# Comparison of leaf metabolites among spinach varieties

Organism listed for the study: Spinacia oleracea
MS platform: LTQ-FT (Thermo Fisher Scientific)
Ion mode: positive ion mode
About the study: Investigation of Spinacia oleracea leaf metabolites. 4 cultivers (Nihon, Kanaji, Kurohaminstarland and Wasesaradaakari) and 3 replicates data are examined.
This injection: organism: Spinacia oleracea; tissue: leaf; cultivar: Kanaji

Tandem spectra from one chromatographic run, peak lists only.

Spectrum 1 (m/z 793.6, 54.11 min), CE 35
#	Ion m/z	RA
1	614.5	1.00
2	613.5	0.50
3	596.2	0.40
4	774.5	0.29
5	733.4	0.19
6	775.6	0.17
7	336.5	0.15
8	553.6	0.14
9	405.3	0.12
10	421.1	0.11
11	682.6	0.09
12	335.4	0.09
13	538.5	0.08
14	333.7	0.07

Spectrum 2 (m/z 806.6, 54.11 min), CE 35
#	Ion m/z	RA
1	613.4	1.00
2	335.3	0.39
3	595.4	0.34
4	337.4	0.09
5	521.4	0.09
6	333.2	0.07
7	539.4	0.05
8	503.4	0.05
9	261.2	0.04
10	543.4	0.04
11	317.1	0.04
12	259.3	0.03
13	548.2	0.03
14	489.5	0.03

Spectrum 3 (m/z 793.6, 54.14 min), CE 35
#	Ion m/z	RA
1	614.6	1.00
2	613.6	0.58
3	774.7	0.41
4	335.3	0.31
5	490.2	0.13
6	522.2	0.12
7	539.4	0.12
8	734.6	0.12
9	294.4	0.08
10	449.7	0.07
11	544.2	0.06
12	337.6	0.06
13	596.5	0.06
14	386.6	0.06

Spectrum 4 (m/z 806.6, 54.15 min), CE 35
#	Ion m/z	RA
1	613.4	1.00
2	335.3	0.39
3	595.4	0.29
4	337.3	0.12
5	521.4	0.11
6	503.4	0.06
7	333.4	0.06
8	261.3	0.06
9	548.1	0.04
10	317.4	0.04
11	539.4	0.04
12	529.3	0.03

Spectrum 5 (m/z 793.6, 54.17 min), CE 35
#	Ion m/z	RA
1	614.5	1.00
2	758.1	0.25
3	774.8	0.24
4	596.4	0.19
5	335.3	0.15
6	613.4	0.09
7	773.7	0.08
8	478.5	0.08
9	386.0	0.08
10	338.3	0.07
11	578.5	0.07
12	775.5	0.06
13	521.4	0.06
14	626.2	0.06

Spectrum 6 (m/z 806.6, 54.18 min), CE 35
#	Ion m/z	RA
1	613.4	1.00
2	335.3	0.37
3	595.4	0.33
4	337.3	0.12
5	521.4	0.12
6	503.3	0.07
7	539.5	0.07
8	333.2	0.05
9	261.3	0.04
10	543.3	0.04
11	243.3	0.03
12	317.4	0.03

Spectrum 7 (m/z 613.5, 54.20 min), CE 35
#	Ion m/z	RA
1	595.4	1.00
2	521.5	0.52
3	503.4	0.28
4	539.5	0.25
5	489.3	0.12
6	448.3	0.11
7	557.2	0.11
8	517.4	0.10
9	337.3	0.10
10	335.3	0.09
11	529.2	0.09
12	543.4	0.09
13	315.2	0.08
14	397.3	0.07

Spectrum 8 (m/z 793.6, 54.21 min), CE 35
#	Ion m/z	RA
1	614.5	1.00
2	613.5	0.31
3	775.4	0.20
4	728.4	0.14
5	784.5	0.13
6	596.4	0.13
7	433.4	0.12
8	333.0	0.10
9	758.0	0.10
10	337.3	0.09
11	407.4	0.08
12	681.6	0.07
13	515.4	0.07
14	555.6	0.06

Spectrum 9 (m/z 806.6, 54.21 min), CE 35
#	Ion m/z	RA
1	613.5	1.00
2	335.2	0.34
3	595.5	0.24
4	521.5	0.11
5	337.3	0.09
6	333.3	0.08
7	503.4	0.07
8	539.5	0.06
9	261.3	0.04
10	594.9	0.04
11	317.3	0.04
12	259.2	0.04
13	529.4	0.03
14	517.3	0.03

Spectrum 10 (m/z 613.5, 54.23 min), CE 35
#	Ion m/z	RA
1	595.4	1.00
2	521.4	0.51
3	539.4	0.30
4	503.4	0.24
5	489.4	0.15
6	337.3	0.12
7	577.5	0.11
8	557.4	0.11
9	335.3	0.09
10	543.4	0.08
11	529.4	0.08
12	355.3	0.07
13	333.4	0.07
14	448.3	0.06

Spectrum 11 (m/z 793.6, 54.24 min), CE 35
#	Ion m/z	RA
1	614.4	1.00
2	613.5	0.48
3	336.5	0.23
4	596.3	0.21
5	733.7	0.18
6	504.6	0.16
7	758.4	0.14
8	385.4	0.14
9	737.4	0.11
10	544.4	0.09
11	540.6	0.08
12	484.4	0.08
13	431.3	0.06
14	592.6	0.06

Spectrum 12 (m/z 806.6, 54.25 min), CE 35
#	Ion m/z	RA
1	613.4	1.00
2	335.3	0.37
3	595.4	0.33
4	337.3	0.14
5	521.4	0.09
6	539.4	0.09
7	333.2	0.07
8	503.5	0.05
9	548.1	0.04
10	261.4	0.04
11	543.5	0.04
12	317.4	0.04

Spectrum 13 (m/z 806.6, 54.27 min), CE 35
#	Ion m/z	RA
1	613.5	1.00
2	335.2	0.41
3	595.4	0.33
4	337.3	0.12
5	521.4	0.09
6	333.2	0.07
7	317.3	0.06
8	503.3	0.06
9	539.4	0.05
10	261.4	0.04
11	529.3	0.03

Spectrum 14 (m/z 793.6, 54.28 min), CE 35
#	Ion m/z	RA
1	614.7	1.00
2	613.9	0.77
3	774.9	0.60
4	596.6	0.30
5	335.4	0.19
6	630.2	0.13
7	518.2	0.12
8	241.2	0.09
9	546.6	0.09
10	504.8	0.08
11	751.1	0.07
12	733.7	0.07
13	758.3	0.07
14	475.3	0.07

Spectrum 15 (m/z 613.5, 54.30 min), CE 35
#	Ion m/z	RA
1	595.4	1.00
2	521.5	0.46
3	539.4	0.29
4	503.2	0.19
5	489.4	0.12
6	337.3	0.12
7	335.3	0.12
8	577.4	0.10
9	448.2	0.09
10	529.4	0.08
11	543.4	0.07
12	315.2	0.06
13	555.3	0.06
14	353.4	0.05

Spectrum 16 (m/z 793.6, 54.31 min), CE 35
#	Ion m/z	RA
1	614.4	1.00
2	613.4	0.30
3	595.7	0.18
4	596.6	0.16
5	758.3	0.08
6	504.0	0.07
7	774.5	0.06
8	522.5	0.05
9	733.4	0.05
10	615.0	0.05
11	478.6	0.05
12	722.5	0.04
13	532.5	0.04
14	540.7	0.04

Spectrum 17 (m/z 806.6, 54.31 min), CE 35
#	Ion m/z	RA
1	613.4	1.00
2	335.4	0.39
3	595.4	0.28
4	337.4	0.12
5	521.5	0.12
6	333.3	0.07
7	503.5	0.05
8	261.4	0.05
9	543.3	0.04
10	539.5	0.04
11	241.3	0.04
12	317.4	0.03

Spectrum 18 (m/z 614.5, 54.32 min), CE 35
#	Ion m/z	RA
1	596.4	1.00
2	522.5	0.56
3	595.5	0.34
4	540.4	0.28
5	504.4	0.28
6	539.5	0.19
7	521.4	0.15
8	578.5	0.11
9	338.3	0.10
10	490.3	0.09
11	503.4	0.08
12	544.4	0.08
13	516.5	0.08
14	558.4	0.07

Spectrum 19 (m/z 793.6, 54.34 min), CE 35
#	Ion m/z	RA
1	614.1	1.00
2	758.3	0.31
3	596.3	0.19
4	470.4	0.16
5	614.7	0.15
6	504.5	0.13
7	517.7	0.13
8	338.4	0.12
9	733.6	0.11
10	490.4	0.08
11	431.5	0.08
12	477.5	0.07
13	249.0	0.07
14	543.4	0.07

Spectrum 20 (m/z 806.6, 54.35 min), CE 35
#	Ion m/z	RA
1	613.5	1.00
2	335.3	0.42
3	595.5	0.39
4	521.4	0.12
5	337.3	0.11
6	539.4	0.07
7	333.3	0.06
8	503.4	0.06
9	261.3	0.06
10	548.1	0.05
11	543.3	0.04
12	317.3	0.04
13	515.4	0.03
14	241.2	0.03

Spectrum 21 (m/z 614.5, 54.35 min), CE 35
#	Ion m/z	RA
1	596.4	1.00
2	522.5	0.39
3	540.4	0.20
4	504.4	0.15
5	490.3	0.12
6	530.3	0.10
7	578.6	0.08
8	449.3	0.07
9	338.3	0.07
10	337.4	0.07
11	518.4	0.07
12	558.3	0.06
13	478.4	0.06
14	336.3	0.06

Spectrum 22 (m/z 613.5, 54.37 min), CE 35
#	Ion m/z	RA
1	595.4	1.00
2	521.4	0.44
3	539.4	0.36
4	503.4	0.23
5	489.4	0.14
6	557.4	0.11
7	337.3	0.10
8	577.5	0.10
9	335.2	0.09
10	529.4	0.09
11	448.3	0.07
12	543.3	0.06
13	317.4	0.06
14	447.5	0.06

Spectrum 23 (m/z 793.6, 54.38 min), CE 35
#	Ion m/z	RA
1	614.6	1.00
2	613.9	0.57
3	734.1	0.12
4	504.7	0.11
5	596.5	0.06
6	336.1	0.06
7	491.0	0.05
8	388.5	0.05
9	757.5	0.05
10	776.0	0.05
11	777.3	0.05
12	338.3	0.04
13	539.7	0.03
14	282.4	0.03

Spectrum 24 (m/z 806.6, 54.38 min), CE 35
#	Ion m/z	RA
1	613.4	1.00
2	335.2	0.36
3	595.4	0.34
4	521.4	0.09
5	337.5	0.09
6	503.5	0.08
7	333.2	0.06
8	261.2	0.06
9	241.3	0.03

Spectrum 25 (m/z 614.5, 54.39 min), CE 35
#	Ion m/z	RA
1	596.5	1.00
2	522.5	0.56
3	595.8	0.46
4	540.5	0.36
5	504.4	0.24
6	521.6	0.18
7	337.3	0.15
8	558.4	0.10
9	503.3	0.09
10	539.3	0.09
11	490.3	0.09
12	518.4	0.08
13	449.3	0.08
14	560.4	0.08

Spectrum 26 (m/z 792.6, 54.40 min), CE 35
#	Ion m/z	RA
1	613.5	1.00
2	732.6	0.24
3	757.1	0.10
4	774.9	0.10
5	539.4	0.09
6	335.3	0.09
7	531.5	0.07
8	587.2	0.07
9	773.8	0.07
10	489.6	0.06
11	595.7	0.06
12	517.2	0.05
13	595.0	0.05
14	355.2	0.04

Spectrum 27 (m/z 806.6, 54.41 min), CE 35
#	Ion m/z	RA
1	613.4	1.00
2	335.3	0.44
3	595.3	0.34
4	521.5	0.11
5	337.3	0.10
6	333.3	0.09
7	503.5	0.07
8	539.4	0.06
9	261.2	0.05
10	548.2	0.05
11	259.2	0.04
12	489.4	0.03
13	543.3	0.03

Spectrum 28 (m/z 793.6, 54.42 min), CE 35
#	Ion m/z	RA
1	614.5	1.00
2	613.4	0.42
3	335.4	0.13
4	758.1	0.11
5	596.5	0.08
6	435.5	0.08
7	338.2	0.07
8	595.3	0.07
9	693.2	0.07
10	574.5	0.07
11	406.1	0.05
12	384.4	0.05
13	414.1	0.05
14	539.5	0.04

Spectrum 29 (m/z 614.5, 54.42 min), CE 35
#	Ion m/z	RA
1	596.4	1.00
2	522.3	0.39
3	540.4	0.24
4	504.3	0.11
5	336.4	0.07
6	449.3	0.06
7	490.4	0.06
8	502.0	0.06
9	578.5	0.05
10	558.6	0.05
11	489.4	0.05
12	539.7	0.05
13	518.6	0.05
14	521.2	0.05

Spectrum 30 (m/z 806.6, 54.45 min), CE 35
#	Ion m/z	RA
1	613.4	1.00
2	335.2	0.41
3	595.4	0.34
4	337.4	0.12
5	521.4	0.11
6	333.3	0.06
7	317.3	0.06
8	503.5	0.06
9	261.3	0.05
10	489.5	0.03
11	539.4	0.03
12	529.4	0.03
